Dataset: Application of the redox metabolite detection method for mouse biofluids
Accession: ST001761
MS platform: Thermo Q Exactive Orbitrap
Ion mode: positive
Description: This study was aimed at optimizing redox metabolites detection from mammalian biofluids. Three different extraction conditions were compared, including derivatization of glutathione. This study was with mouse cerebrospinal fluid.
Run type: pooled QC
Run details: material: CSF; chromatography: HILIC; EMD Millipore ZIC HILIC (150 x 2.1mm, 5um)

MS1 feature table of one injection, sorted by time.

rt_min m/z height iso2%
18.53 166.134 1.7e4 -
18.56 195.983 2.6e4 -
18.56 109.076 2.2e4 -
18.56 158.137 1.8e4 -
18.56 403.305 1.8e4 -
18.58 120.044 3.0e4 -
18.58 400.350 1.8e4 -
18.61 438.841 2.7e4 -
18.61 187.133 2.2e4 -
18.61 251.047 1.7e4 -
18.63 98.984 5.6e4 -
18.63 143.154 3.3e4 -
18.63 334.873 2.2e4 -
18.63 371.315 2.0e4 -
18.63 145.019 1.9e4 -
18.63 170.129 1.9e4 -
18.63 134.118 1.8e4 -
18.66 183.138 2.8e4 -
18.66 185.184 2.4e4 -
18.66 153.139 2.3e4 -
18.66 130.933 2.1e4 -
18.66 100.039 2.0e4 -
18.66 312.228 2.0e4 -
18.66 199.133 2.0e4 -
18.68 219.983 7.6e4 -
18.68 167.082 2.8e4 -
18.68 154.086 2.7e4 -
18.68 337.940 2.1e4 -
18.68 99.055 1.9e4 -
18.68 234.134 1.8e4 -
18.71 139.018 8.5e4 -
18.71 98.984 5.3e4 -
18.71 140.082 2.7e4 -
18.71 160.181 2.1e4 -
18.71 152.071 2.0e4 -
18.71 327.078 1.9e4 -
18.71 99.092 1.7e4 -
18.73 166.090 2.5e4 -
18.73 240.930 2.1e4 -
18.73 157.097 2.0e4 -
18.73 196.105 1.9e4 -
18.73 128.143 1.8e4 -
18.73 200.128 1.7e4 -
18.76 535.265 2.7e4 -
18.76 164.930 2.4e4 -
18.76 124.041 2.0e4 -
18.76 448.290 2.0e4 -
18.76 314.146 1.9e4 -
18.76 187.945 1.8e4 -
18.78 180.159 2.7e4 -
18.78 215.973 2.6e4 -
18.78 173.117 2.5e4 -
18.78 155.154 2.5e4 -
18.78 322.295 2.1e4 -
18.78 317.149 2.0e4 -
18.78 760.218 2.0e4 -
18.78 326.146 2.0e4 -
18.78 143.082 1.8e4 -
18.78 144.175 1.8e4 -
18.81 196.967 3.9e4 -
18.81 297.925 2.4e4 -
18.81 125.038 2.0e4 -
18.81 166.046 2.0e4 -
18.81 218.895 1.9e4 -
18.81 211.096 1.7e4 -
18.83 422.864 4.0e4 -
18.83 182.024 2.1e4 -
18.83 159.065 2.1e4 -
18.83 492.404 2.0e4 -
18.83 156.113 1.9e4 -
18.86 98.096 1.9e4 -
18.86 126.128 1.9e4 -
18.86 201.160 1.9e4 -
18.86 124.097 1.8e4 -
18.88 74.114 2.2e4 -
18.88 189.149 2.0e4 -
18.88 97.076 1.8e4 -
18.91 186.944 1.2e5 -
18.91 96.044 1.7e4 -
18.93 139.018 5.9e4 -
18.93 202.069 3.2e4 -
18.93 300.897 2.7e4 -
18.93 340.915 2.4e4 -
18.93 73.076 2.2e4 -
18.93 664.461 2.1e4 -
18.93 154.123 1.8e4 -
18.93 166.086 1.7e4 -
18.96 128.082 2.3e4 -
18.96 293.174 2.1e4 -
18.96 142.134 2.0e4 -
18.98 362.897 7.2e4 -
18.98 214.939 1.9e4 -
19.01 226.936 7.9e4 -
19.01 400.856 3.7e4 -
19.01 366.868 2.5e4 -
19.04 139.018 5.3e4 -
19.04 284.920 3.6e4 -
19.04 250.891 3.1e4 -
19.04 123.092 2.2e4 -
19.04 550.812 1.9e4 -
19.06 242.914 8.1e4 -
19.06 240.931 3.9e4 -
19.06 138.055 3.5e4 -
19.06 322.879 3.1e4 -
19.06 388.851 2.7e4 -
19.06 203.223 2.4e4 -
19.06 188.942 2.3e4 -
19.06 202.934 2.1e4 -
19.06 168.150 2.0e4 -
19.06 476.198 1.8e4 -
19.09 308.885 1.1e5 -
19.09 268.893 8.9e4 -
19.09 414.850 7.2e4 -
19.09 98.984 5.5e4 -
19.09 454.842 4.8e4 -
19.09 557.246 4.6e4 -
19.09 290.884 3.7e4 -
19.09 221.138 2.8e4 -
19.09 152.118 2.8e4 -
19.09 332.900 2.6e4 -
19.09 186.196 2.2e4 -
19.09 195.138 2.1e4 -
19.09 164.136 1.9e4 -
19.09 118.123 1.8e4 -
19.09 175.112 1.8e4 -
19.11 374.857 8.0e4 -
19.11 250.051 6.4e4 -
19.11 292.908 5.9e4 -
19.11 546.794 5.4e4 -
19.11 652.757 4.1e4 -
19.11 464.843 3.7e4 -
19.11 169.086 3.4e4 -
19.11 306.902 3.3e4 -
19.11 346.895 2.3e4 -
19.11 227.200 2.3e4 -
19.14 286.928 9.4e4 -
19.14 398.872 4.5e4 -
19.14 358.880 3.4e4 -
19.14 153.127 2.8e4 -
19.14 457.157 2.3e4 -
19.14 316.905 2.1e4 -
19.16 586.786 4.7e4 -
19.16 590.807 3.7e4 -
19.16 676.770 2.8e4 -
19.16 154.097 2.5e4 -
19.16 164.128 2.5e4 -
19.16 798.711 2.1e4 -
19.16 129.091 1.9e4 -
19.19 139.018 4.4e4 -
19.19 524.835 3.2e4 -
19.19 213.185 2.9e4 -
19.19 444.851 2.9e4 -
19.19 154.134 2.5e4 -
19.19 279.180 2.0e4 -
19.21 531.816 5.3e4 -
19.21 584.798 4.6e4 -
19.21 312.907 4.3e4 -
19.21 626.789 3.7e4 -
19.21 604.793 3.3e4 -
19.21 692.749 2.9e4 -
19.21 637.779 2.5e4 -
19.21 570.807 2.4e4 -
19.24 128.945 6.3e4 -
19.24 484.843 5.8e4 -
19.24 551.812 5.5e4 -
19.24 418.871 4.4e4 -
19.24 79.021 2.9e4 -
19.24 120.089 2.7e4 -
19.24 197.154 2.4e4 -
19.24 112.076 1.8e4 -
19.24 189.148 1.7e4 -
19.26 690.762 3.2e4 -
19.26 140.082 2.4e4 -
19.26 674.837 2.1e4 -
19.26 96.044 2.0e4 -
19.29 268.190 2.6e4 -
19.29 657.775 2.5e4 -
19.29 179.128 2.2e4 -
19.31 133.101 2.1e4 -
19.34 815.747 6.8e4 -
19.34 919.737 3.3e4 -
19.34 760.218 2.1e4 -
19.34 923.684 2.1e4 -
19.34 170.165 2.0e4 -
19.36 98.984 5.5e4 -
19.36 811.801 4.6e4 -
19.36 139.018 3.1e4 -
19.36 895.782 2.9e4 -
19.36 173.153 2.1e4 -
19.39 771.783 8.4e4 -
19.39 864.783 6.2e4 -
19.39 165.139 2.9e4 -
19.39 686.200 2.2e4 -
19.41 124.112 3.5e4 -
19.41 223.096 2.4e4 -
19.41 124.076 2.3e4 -
19.41 868.729 2.2e4 -
19.44 425.287 9.7e4 -
19.44 802.783 8.8e4 -
19.44 749.801 8.7e4 -
19.44 875.774 7.7e4 -
19.44 166.975 6.5e4 -
19.44 899.728 3.5e4 -
19.44 806.728 3.2e4 -
19.44 96.957 3.0e4 -
19.44 173.117 2.4e4 -
19.44 143.081 2.1e4 -
19.44 750.301 1.7e4 -
19.46 561.828 1.1e5 -
19.46 623.828 7.8e4 -
19.46 824.766 7.2e4 -
19.46 932.702 6.6e4 -
19.46 550.837 6.3e4 -
19.46 837.727 5.8e4 -
19.46 866.756 5.5e4 -
19.46 846.746 4.7e4 -
19.46 488.838 4.6e4 -
19.46 890.706 4.6e4 -
19.46 823.293 2.5e4 -
19.46 845.274 2.1e4 -
19.46 140.107 2.1e4 -
19.46 316.905 2.1e4 -
19.46 221.138 2.0e4 -
19.49 398.884 1.1e5 -
19.49 594.801 9.1e4 -
19.49 206.943 4.9e4 -
19.49 773.755 4.2e4 -
19.49 817.718 3.6e4 -
19.51 910.721 6.4e4 -
19.51 273.167 6.1e4 -
19.51 498.830 4.2e4 -
19.51 403.885 4.0e4 -
19.51 261.121 4.0e4 -
19.51 256.059 3.3e4 -
19.51 805.758 2.8e4 -
19.51 74.099 2.5e4 -
19.51 317.191 2.1e4 -
19.51 73.076 2.0e4 -
19.54 667.793 9.6e4 -
19.54 203.223 2.4e4 -
19.54 104.107 2.3e4 -
19.54 154.134 2.2e4 -
19.56 435.854 5.5e4 -
19.56 128.962 5.2e4 -
19.56 477.845 4.1e4 -
19.56 593.831 3.2e4 -
19.56 168.938 3.0e4 -
19.56 120.089 2.5e4 -
19.56 426.868 2.0e4 -
19.59 687.801 9.3e4 -
19.59 870.701 8.4e4 -
19.59 848.719 5.8e4 -
19.59 753.745 5.8e4 -
19.59 234.905 5.5e4 -
19.59 795.737 5.0e4 -
19.59 572.804 4.7e4 -
19.59 509.849 3.4e4 -
19.59 677.812 3.1e4 -
19.59 857.736 2.9e4 -
19.59 445.119 2.8e4 -
19.59 730.294 2.7e4 -
19.59 901.700 2.4e4 -
19.59 593.806 2.4e4 -
19.59 173.165 2.2e4 -
19.61 742.756 1.2e5 -
19.61 128.914 8.2e4 -
19.61 603.820 8.0e4 -
19.61 711.755 7.1e4 -
19.61 855.765 6.7e4 -
19.61 170.950 4.9e4 -
19.61 378.877 4.3e4 -
19.61 888.739 4.0e4 -
19.61 220.182 2.8e4 -
19.61 153.138 2.3e4 -
19.64 656.801 9.2e4 -
19.64 740.784 8.7e4 -
19.64 917.766 7.2e4 -
19.64 539.846 5.3e4 -
19.64 274.894 4.3e4 -
19.64 919.737 3.8e4 -
19.64 128.970 2.8e4 -
19.64 139.086 2.8e4 -
19.64 895.782 2.5e4 -
19.64 278.268 2.4e4 -
19.64 571.849 2.2e4 -
19.66 212.936 1.0e5 -
19.66 581.837 9.8e4 -
19.66 499.828 9.6e4 -
19.66 716.828 9.6e4 -
19.66 813.775 9.2e4 -
19.66 928.757 8.8e4 -
19.66 665.820 8.3e4 -
19.66 634.819 8.2e4 -
19.66 791.792 8.0e4 -
19.66 780.802 7.4e4 -
19.66 886.765 6.8e4 -
19.66 612.837 6.5e4 -
19.66 709.783 6.3e4 -
19.66 643.837 6.2e4 -
19.66 877.745 5.6e4 -
19.66 98.984 5.0e4 -
19.66 700.765 4.8e4 -
19.66 950.737 4.1e4 -
19.66 554.814 3.6e4 -
19.66 393.863 3.4e4 -
19.66 128.939 3.0e4 -
19.66 142.967 2.7e4 -
19.66 404.886 2.2e4 -
19.66 124.097 2.2e4 -
19.66 122.006 1.8e4 -
19.69 625.786 1.0e5 -
19.69 751.773 6.5e4 -
19.69 173.078 5.4e4 -
19.69 689.772 5.4e4 -
19.69 866.723 4.8e4 -
19.69 822.740 4.6e4 -
19.69 939.746 4.4e4 -
19.69 348.989 4.3e4 -
19.69 441.297 4.2e4 -
19.69 601.846 4.1e4 -
19.69 884.791 3.5e4 -
19.69 610.864 3.1e4 -
19.69 252.025 2.9e4 -
19.69 158.117 2.8e4 -
19.69 526.830 2.8e4 -
19.69 296.051 2.7e4 -
19.69 923.683 2.7e4 -
19.69 84.964 2.5e4 -
19.69 102.974 2.5e4 -
19.69 141.066 2.2e4 -
19.69 127.123 2.1e4 -
19.71 316.188 9.6e4 -
19.71 128.915 7.3e4 -
19.71 954.683 6.0e4 -
19.71 213.146 5.9e4 -
19.71 762.765 5.8e4 -
19.71 553.813 5.5e4 -
19.71 358.917 4.8e4 -
19.71 274.925 3.5e4 -
19.71 261.130 3.3e4 -
19.71 139.050 3.0e4 -
19.71 88.112 2.2e4 -
19.71 159.065 1.9e4 -
19.74 484.895 9.7e4 -
19.74 678.768 7.8e4 -
19.74 583.810 7.3e4 -
19.74 215.125 6.0e4 -
19.74 731.755 4.0e4 -
19.74 413.859 4.0e4 -
19.74 685.201 3.6e4 -
19.74 497.855 3.4e4 -
19.74 120.972 3.1e4 -
19.74 930.727 2.8e4 -
19.74 274.897 2.8e4 -
19.74 615.814 2.5e4 -
19.74 677.311 2.5e4 -
19.74 360.877 2.4e4 -
19.74 96.044 2.2e4 -
19.74 120.044 2.1e4 -
19.76 645.810 8.2e4 -
19.76 466.841 7.4e4 -
19.79 519.839 9.3e4 -
19.79 729.793 8.4e4 -
19.79 793.765 6.1e4 -
19.79 908.746 4.1e4 -
19.79 128.967 3.8e4 -
19.79 912.693 3.3e4 -
19.79 859.709 3.1e4 -
19.79 464.856 3.1e4 -
19.79 350.986 3.0e4 -
19.79 466.855 2.8e4 -
19.81 738.811 1.1e5 -
19.81 906.775 9.5e4 -
19.81 707.810 8.7e4 -
19.81 833.784 8.0e4 -
19.81 696.819 7.1e4 -
19.81 685.828 5.8e4 -
19.81 727.819 5.8e4 -
19.81 769.810 4.9e4 -
19.81 853.791 4.8e4 -
19.81 800.810 4.6e4 -
19.81 674.837 2.5e4 -
19.81 694.845 2.3e4 -
19.81 223.096 2.1e4 -
19.84 217.104 6.7e4 -
19.84 98.984 5.3e4 -
19.84 838.229 2.3e4 -
19.84 344.034 2.1e4 -
19.84 235.153 2.0e4 -
19.86 240.096 2.3e4 -
19.86 332.331 2.1e4 -
19.86 116.016 2.0e4 -
19.86 234.134 1.9e4 -
19.89 626.788 2.9e4 -
19.89 222.112 2.5e4 -
19.89 129.091 2.2e4 -
19.92 897.756 4.7e4 -
19.92 139.018 2.8e4 -
19.92 173.117 2.3e4 -
19.92 314.146 2.0e4 -
